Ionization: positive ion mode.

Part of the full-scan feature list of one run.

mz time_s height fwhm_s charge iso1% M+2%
608.569 950 8.6e1 24 - - -
566.528 951 9.6e1 16 - - -
550.497 951 8.3e1 45 - - -
711.410 952 3.0e2 4 1 41 -
592.536 952 9.2e1 8 - - -
604.537 952 8.4e1 58 - - -
737.427 954 1.3e2 6 1 43 -
813.449 956 2.7e2 7 1 48 -
592.536 957 8.7e1 8 - - -
284.281 958 7.7e2 5 - - -
814.446 958 1.1e2 3 - - -
600.378 959 1.8e2 4 - - -
599.372 960 1.7e2 5 - - -
389.248 961 9.7e1 3 - - -
250.171 961 8.5e1 5 - - -
310.277 961 2.1e3 3 - - -
311.296 961 1.1e3 5 - - -
367.264 961 5.0e2 3 1 29 -
293.272 961 1.9e2 4 - - -
619.563 961 9.4e1 4 - - -
620.567 961 9.4e1 25 - - -
293.276 962 1.9e2 4 - - -
606.552 962 8.9e1 43 - - -
811.431 965 8.7e1 4 - - -
592.544 969 9.0e1 10 - - -
336.305 971 1.1e3 3 - - -
337.314 971 3.8e2 4 1 22 -
319.287 971 3.0e2 4 - - -
290.204 971 9.8e1 2 - - -
566.528 974 8.2e1 3 - - -
592.543 976 8.7e1 5 - - -
607.252 979 9.1e1 4 - - -
580.540 979 9.0e1 39 1 53 -
566.524 982 9.0e1 35 - - -
610.141 985 3.8e2 10 1 63 46
813.454 988 1.5e2 4 - - -
608.574 988 8.4e1 3 - - -
101.076 990 1.4e2 67 - - -
324.312 991 2.0e2 5 1 23 -
413.240 999 1.4e3 4 - - -
391.263 999 5.4e2 4 - - -
414.248 999 4.2e2 4 1 21 -
803.484 999 3.5e2 3 1 53 16
279.149 999 8.5e1 3 - - -
149.024 1000 1.8e2 3 1 9 -
149.026 1000 1.7e2 4 1 10 -
393.279 1001 3.2e2 5 1 24 -
536.131 1008 2.5e2 6 - - -
537.135 1008 1.4e2 4 - - -
541.091 1008 9.4e1 4 - - -
958.482 1018 1.2e2 5 - - -
613.439 1019 1.0e2 5 - - -
675.625 1020 4.5e3 3 1 48 13
338.285 1020 2.7e3 2 - - -
338.860 1020 1.8e3 4 - - -
340.364 1020 1.3e3 2 - - -
340.013 1020 1.0e3 3 1 10 -
339.119 1020 9.5e2 3 - - -
321.299 1020 8.0e2 4 - - -
340.765 1020 6.7e2 3 - - -
406.304 1020 5.4e2 4 - - -
339.637 1020 5.1e2 3 - - -
340.911 1020 3.3e2 3 - - -
340.152 1020 3.1e2 3 - - -
340.257 1020 3.1e2 3 - - -
339.779 1020 2.2e2 3 - - -
339.497 1020 2.0e2 4 - - -
360.308 1020 1.9e2 5 1 19 -
697.604 1020 1.7e2 5 1 40 -
338.757 1020 1.1e3 3 - - -
341.285 1020 3.0e2 3 - - -
341.139 1020 2.6e2 3 - - -
228.189 1020 2.1e2 6 - - -
266.165 1020 2.1e2 5 - - -
613.454 1020 1.1e2 4 - - -
374.286 1020 1.0e2 4 - - -
250.169 1021 4.2e2 6 - - -
322.307 1021 2.2e2 5 - - -
959.490 1021 1.8e3 7 1 54 19
312.312 1021 4.3e2 3 1 24 -
954.535 1021 3.0e2 7 1 58 23
313.320 1021 1.1e2 3 - - -
893.411 1022 1.4e2 9 - - -
933.442 1022 1.9e2 9 1 54 23
1027.475 1022 1.2e2 8 1 60 -
853.395 1024 1.1e2 9 - - -
592.543 1025 8.8e1 7 - - -
419.293 1025 1.7e2 6 - - -
685.386 1026 2.9e2 6 1 50 -
441.273 1026 2.6e2 16 1 30 -
708.458 1026 1.2e2 6 1 64 -
663.405 1026 9.3e1 7 - - -
853.384 1026 8.4e1 9 - - -
750.466 1026 2.8e2 6 1 56 19
764.477 1026 2.0e2 6 1 46 -
763.459 1026 1.3e2 4 - - -
608.562 1027 1.0e2 18 1 42 -
684.146 1028 9.0e1 4 - - -
564.512 1029 8.4e1 16 - - -
594.552 1030 1.1e2 30 - - -
580.537 1030 1.0e2 41 - - -
618.554 1030 8.7e1 21 - - -
419.294 1030 1.6e2 8 - - -
442.279 1030 8.4e1 11 - - -
634.583 1032 1.0e2 12 - - -
622.394 1034 1.1e2 5 - - -
622.582 1034 9.7e1 19 - - -
596.568 1034 9.3e1 27 - - -
650.606 1034 8.9e1 13 - - -
606.552 1034 1.1e2 24 - - -
622.576 1034 9.6e1 11 - - -
582.556 1034 8.6e1 7 - - -
566.525 1035 9.2e1 38 - - -
578.524 1036 9.2e1 25 - - -
590.523 1037 8.2e1 20 - - -
421.306 1038 8.4e1 14 - - -
621.391 1039 4.2e2 16 - - -
618.545 1039 8.3e1 5 - - -
604.530 1040 8.4e1 9 - - -
620.564 1040 1.1e2 32 - - -
646.573 1044 8.3e1 16 - - -
618.546 1045 9.2e1 6 - - -
648.592 1045 9.2e1 27 - - -
821.475 1046 3.6e2 5 1 51 14
865.433 1046 3.6e2 3 1 52 24
753.345 1046 2.0e2 3 1 43 -
904.445 1046 1.0e2 3 - - -
797.454 1046 5.9e3 3 1 46 14
792.498 1046 6.6e2 3 1 55 -
771.404 1046 6.5e2 3 1 49 12
731.380 1046 4.4e2 3 1 45 -
691.351 1046 3.5e2 3 1 41 15
613.441 1046 2.5e2 4 - - -
1572.907 1046 1.4e2 2 - - -
833.396 1046 9.7e1 3 - - -
813.420 1046 9.1e1 3 - - -
1021.556 1047 1.5e2 4 1 65 22
606.557 1047 9.8e1 4 - - -
634.579 1048 1.0e2 21 - - -
578.519 1048 8.8e1 26 - - -
101.076 1048 8.4e1 22 - - -
592.539 1049 1.0e2 4 - - -
564.508 1049 9.7e1 10 - - -
618.556 1049 8.7e1 4 1 56 -
610.583 1049 8.7e1 6 - - -
590.522 1050 8.9e1 21 - - -
622.584 1052 9.7e1 11 - - -
606.548 1052 9.7e1 24 - - -
620.567 1053 9.4e1 8 - - -
552.506 1053 8.8e1 17 - - -
580.528 1053 9.6e1 5 - - -
578.528 1054 8.6e1 4 - - -
467.074 1056 9.0e2 3 1 49 36
265.953 1058 1.2e2 4 - - -
226.946 1060 3.3e2 13 - - -
430.890 1060 2.6e2 12 - - -
770.790 1060 1.6e2 11 - - -
362.912 1060 1.6e2 12 - - -
906.749 1060 1.1e2 9 - - -
702.810 1061 1.8e2 11 - - -
838.772 1061 1.4e2 10 - - -
362.907 1061 1.4e2 9 - - -
974.739 1061 1.0e2 10 - - -
622.582 1061 8.4e1 5 - - -
498.871 1061 1.4e2 11 - - -
158.965 1062 1.8e2 13 - - -
634.831 1062 1.7e2 12 - - -
1110.695 1063 8.4e1 9 - - -
620.564 1063 8.5e1 9 - - -
566.851 1064 1.6e2 12 - - -
648.596 1065 8.4e1 2 - - -
604.534 1066 8.6e1 16 - - -
265.955 1067 1.2e2 9 - - -
634.574 1067 8.6e1 6 - - -
486.790 1069 2.7e2 2 - - -
102.037 1069 9.3e1 2 - - -
149.955 1070 2.6e2 2 - - -
223.982 1070 1.4e2 2 - - -
115.968 1070 1.3e2 3 - - -
243.879 1070 2.2e2 3 - - -
270.880 1070 9.4e1 3 - - -
241.876 1073 4.9e2 5 1 22 -
282.899 1073 1.1e2 6 - - -
313.799 1073 8.9e1 3 - - -
303.872 1075 8.9e1 8 - - -
158.961 1076 4.3e2 19 - - -
110.022 1076 2.1e2 17 - - -
128.955 1076 2.0e2 16 - - -
154.991 1076 1.7e2 15 - - -
111.986 1076 1.1e2 9 - - -
182.980 1077 1.8e2 3 - - -
130.969 1079 2.6e2 21 - - -
182.982 1080 1.6e2 12 - - -
111.981 1080 1.0e2 9 - - -
113.965 1086 5.7e2 30 - - -
141.958 1087 6.1e2 51 - - -
246.858 1090 1.2e2 18 - - -
246.855 1092 1.4e2 10 - - -
258.878 1097 1.0e2 13 - - -
